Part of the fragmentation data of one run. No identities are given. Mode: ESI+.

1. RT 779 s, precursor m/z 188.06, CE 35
strong (>30%): 170.00

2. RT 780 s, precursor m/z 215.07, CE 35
strong (>30%): 130.03
medium (5-30%): 86.15 111.01 197.08
weak (<5%): 153.03 155.08 173.20 179.05 198.11

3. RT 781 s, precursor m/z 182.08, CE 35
strong (>30%): 165.03
medium (5-30%): 136.07 166.08
weak (<5%): 137.11 142.07

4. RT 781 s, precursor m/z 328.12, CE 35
strong (>30%): 292.99 310.92
medium (5-30%): 166.08 249.08 275.20

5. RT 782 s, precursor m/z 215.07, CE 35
strong (>30%): 129.97
medium (5-30%): 86.12 111.03 173.08 197.12
weak (<5%): 155.05 179.06 187.10 198.21

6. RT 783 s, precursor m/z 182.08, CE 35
strong (>30%): 165.08
medium (5-30%): 136.10 166.04
weak (<5%): 137.07 142.09

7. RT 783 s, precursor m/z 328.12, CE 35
strong (>30%): 293.01 310.89
medium (5-30%): 166.08 248.97 275.06

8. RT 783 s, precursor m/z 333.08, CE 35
strong (>30%): 289.17
medium (5-30%): 271.14
weak (<5%): 227.15 247.15

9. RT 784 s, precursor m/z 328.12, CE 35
strong (>30%): 293.02 310.90
medium (5-30%): 166.16 275.08
weak (<5%): 248.96

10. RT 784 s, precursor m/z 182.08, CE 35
strong (>30%): 165.05
medium (5-30%): 136.04

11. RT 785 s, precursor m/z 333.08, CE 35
strong (>30%): 289.17
medium (5-30%): 247.17 271.28
weak (<5%): 227.14

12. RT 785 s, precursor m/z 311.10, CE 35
strong (>30%): 293.00
medium (5-30%): 275.13
weak (<5%): 229.22 265.29 267.18 294.02

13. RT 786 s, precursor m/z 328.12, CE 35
strong (>30%): 293.02 310.89
medium (5-30%): 166.05 275.19
weak (<5%): 248.98

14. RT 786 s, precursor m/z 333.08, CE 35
strong (>30%): 289.16
medium (5-30%): 247.23 271.13
weak (<5%): 227.06

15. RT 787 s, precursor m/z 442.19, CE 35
strong (>30%): 132.06
medium (5-30%): 275.08 293.03 311.08
weak (<5%): 230.90 310.47 424.16

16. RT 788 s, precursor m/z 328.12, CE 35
strong (>30%): 166.10 292.98 310.84
medium (5-30%): 275.09
weak (<5%): 167.21 248.97

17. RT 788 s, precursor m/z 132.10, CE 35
strong (>30%): 87.02
medium (5-30%): 86.07
weak (<5%): 115.99

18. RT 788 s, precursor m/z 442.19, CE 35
strong (>30%): 132.15
medium (5-30%): 275.21 292.96 310.91
weak (<5%): 230.93 424.24

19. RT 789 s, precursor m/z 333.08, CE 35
strong (>30%): 289.17
medium (5-30%): 247.14 271.23

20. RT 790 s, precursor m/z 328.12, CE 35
strong (>30%): 166.09 292.96 310.90
weak (<5%): 167.12 275.12

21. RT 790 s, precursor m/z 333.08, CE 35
strong (>30%): 289.14
medium (5-30%): 247.18
weak (<5%): 271.22

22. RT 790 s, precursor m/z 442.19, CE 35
strong (>30%): 132.09
medium (5-30%): 275.20 292.97 311.02 424.25
weak (<5%): 230.89 423.35

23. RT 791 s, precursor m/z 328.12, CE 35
strong (>30%): 166.09 292.95 310.91
medium (5-30%): 275.15

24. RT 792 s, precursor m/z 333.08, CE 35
strong (>30%): 289.13
medium (5-30%): 247.12
weak (<5%): 227.21 271.24

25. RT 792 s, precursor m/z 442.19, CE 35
strong (>30%): 132.15
medium (5-30%): 275.16 293.07 311.07 424.20
weak (<5%): 231.25 310.46

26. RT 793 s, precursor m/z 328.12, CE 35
strong (>30%): 166.13 292.95 310.91
medium (5-30%): 275.09

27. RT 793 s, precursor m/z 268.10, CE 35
strong (>30%): 136.04

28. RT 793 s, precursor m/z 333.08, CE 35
strong (>30%): 289.13
medium (5-30%): 247.22
weak (<5%): 227.20 271.24

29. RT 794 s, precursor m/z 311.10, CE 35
strong (>30%): 292.91
medium (5-30%): 275.14
weak (<5%): 229.14

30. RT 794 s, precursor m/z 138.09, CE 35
strong (>30%): 121.04

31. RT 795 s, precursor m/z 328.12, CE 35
strong (>30%): 166.21 292.99 310.89
medium (5-30%): 275.19

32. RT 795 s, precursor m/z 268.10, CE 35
strong (>30%): 136.04

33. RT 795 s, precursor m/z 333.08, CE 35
strong (>30%): 289.17
medium (5-30%): 247.12 271.18
weak (<5%): 227.23

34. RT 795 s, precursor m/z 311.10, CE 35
strong (>30%): 293.01
medium (5-30%): 275.14
weak (<5%): 136.22 148.11 229.24 265.18 267.18 276.14 294.00

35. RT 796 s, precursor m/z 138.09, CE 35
strong (>30%): 121.04

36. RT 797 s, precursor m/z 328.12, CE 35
strong (>30%): 166.10 293.05 310.90
medium (5-30%): 275.18
weak (<5%): 311.94

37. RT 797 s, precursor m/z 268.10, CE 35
strong (>30%): 136.01

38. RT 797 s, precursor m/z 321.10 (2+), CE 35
strong (>30%): 130.06 256.73 312.52 383.19 512.22
medium (5-30%): 247.62 276.84 280.53 289.66 303.19 384.27 423.19 513.25 552.23
weak (<5%): 191.06 231.11 238.69 274.96 276.18 302.38 313.31 405.24 494.23

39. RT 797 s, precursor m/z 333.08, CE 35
strong (>30%): 289.17
medium (5-30%): 247.13 271.11
weak (<5%): 227.14 315.21

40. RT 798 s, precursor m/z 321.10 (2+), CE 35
strong (>30%): 130.00 256.75 312.61 383.16 512.18
medium (5-30%): 131.07 193.09 257.77 276.31 280.53 289.82 303.30 384.33 385.33 423.24 513.23 514.25 552.25
weak (<5%): 191.10 198.15 231.10 238.68 247.59 281.29 302.15 304.34 313.82 553.25

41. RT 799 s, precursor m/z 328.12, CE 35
strong (>30%): 166.08 293.07 310.89
medium (5-30%): 275.10
weak (<5%): 165.33

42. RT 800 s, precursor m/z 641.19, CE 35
strong (>30%): 383.21 512.13
medium (5-30%): 494.31 623.26
weak (<5%): 423.25

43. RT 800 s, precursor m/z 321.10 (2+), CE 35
strong (>30%): 130.07 256.74 312.55 383.20 512.21
medium (5-30%): 193.12 247.57 257.71 275.04 276.87 280.58 289.75 303.25 313.39 384.23 385.24 423.13 513.22 514.27 552.14
weak (<5%): 131.12 191.07 231.20 238.50 276.04 290.69 304.34 405.10

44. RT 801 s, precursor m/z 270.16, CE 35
strong (>30%): 253.02
medium (5-30%): 252.40

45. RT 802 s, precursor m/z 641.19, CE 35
strong (>30%): 383.20 512.16
medium (5-30%): 494.26 623.24
weak (<5%): 423.26

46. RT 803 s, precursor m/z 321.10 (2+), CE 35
strong (>30%): 130.02 256.78 312.53 383.18 512.22
medium (5-30%): 193.13 238.81 247.75 257.70 276.41 280.88 289.75 303.26 313.41 384.26 385.21 423.08 513.23 514.21 552.29
weak (<5%): 131.12 191.07 198.21 231.21 275.13 302.24 304.32 494.35

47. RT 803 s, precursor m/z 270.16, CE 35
strong (>30%): 253.06
medium (5-30%): 252.41

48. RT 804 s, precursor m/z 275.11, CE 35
strong (>30%): 257.23
medium (5-30%): 113.04 171.13 185.11 196.22 197.24 215.21 229.16 231.05 233.22 239.18 240.17 245.21 256.48 258.16 259.29 260.22
weak (<5%): 131.15 139.10 153.10 203.10 214.47 230.06 246.31 247.15 261.14 268.44 275.22

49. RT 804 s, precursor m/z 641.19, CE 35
strong (>30%): 383.18 512.19
medium (5-30%): 494.30 623.22
weak (<5%): 423.24

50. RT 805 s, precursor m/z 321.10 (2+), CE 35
strong (>30%): 129.99 256.59 312.72 383.20 512.18
medium (5-30%): 247.77 257.34 280.67 289.63 290.40 313.81 384.23 385.25 423.21 513.27 514.18 552.20
weak (<5%): 131.12 142.16 191.11 193.08 238.70 276.07 276.76 302.02 303.15 405.22 494.17

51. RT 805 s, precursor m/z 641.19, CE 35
strong (>30%): 383.17 512.19
medium (5-30%): 623.23
weak (<5%): 423.19 494.24 552.27

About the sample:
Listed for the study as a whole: Medicago truncatula, blank sample
MS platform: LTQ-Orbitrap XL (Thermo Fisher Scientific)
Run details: organism: Medicago truncatula; treatment: Unlabeled; tissue: shoot
Study: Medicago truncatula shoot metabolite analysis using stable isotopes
